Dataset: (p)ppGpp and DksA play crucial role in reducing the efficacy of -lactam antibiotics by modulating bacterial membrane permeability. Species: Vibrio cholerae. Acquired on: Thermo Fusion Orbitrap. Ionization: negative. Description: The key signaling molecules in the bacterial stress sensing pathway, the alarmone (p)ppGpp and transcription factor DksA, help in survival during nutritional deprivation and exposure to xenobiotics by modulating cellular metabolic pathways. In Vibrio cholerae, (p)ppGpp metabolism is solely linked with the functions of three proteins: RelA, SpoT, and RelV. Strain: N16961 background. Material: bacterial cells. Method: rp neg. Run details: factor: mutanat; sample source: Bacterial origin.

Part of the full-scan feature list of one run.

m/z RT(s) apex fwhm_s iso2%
495.982 70 4.2e3 12 -
449.977 70 3.9e3 12 -
440.978 70 3.8e3 12 -
133.015 72 3.1e4 7 -
221.067 72 3.1e4 9 -
161.045 72 2.8e4 11 -
257.043 72 2.0e4 11 -
221.947 72 2.0e4 60 -
363.048 72 1.6e4 11 -
540.961 72 1.0e4 16 -
208.001 72 7.9e3 7 -
259.041 72 7.8e3 7 -
365.989 72 7.4e3 7 -
185.057 72 6.3e3 14 -
461.963 72 5.8e3 11 -
334.880 72 4.4e3 12 -
156.895 72 3.7e3 11 -
98.956 74 1.1e4 60 -
240.908 74 6.6e3 11 -
346.136 74 4.7e3 11 -
146.934 74 4.3e3 16 -
215.886 76 2.9e4 9 -
458.070 76 2.5e4 7 -
204.993 76 2.4e4 9 -
283.929 76 2.1e4 9 -
188.949 76 2.1e4 9 -
218.982 76 1.9e4 9 -
223.918 76 1.8e4 9 -
229.953 76 1.4e4 7 -
190.950 76 1.3e4 9 -
148.980 76 1.2e4 7 -
301.935 76 9.5e3 9 -
311.099 76 8.1e3 7 -
176.998 76 8.0e3 12 -
369.922 76 6.2e3 9 -
144.943 76 4.2e3 12 -
137.035 77 3.3e4 7 -
248.097 77 8.9e3 12 -
653.140 77 8.2e3 7 -
439.097 77 7.8e3 16 -
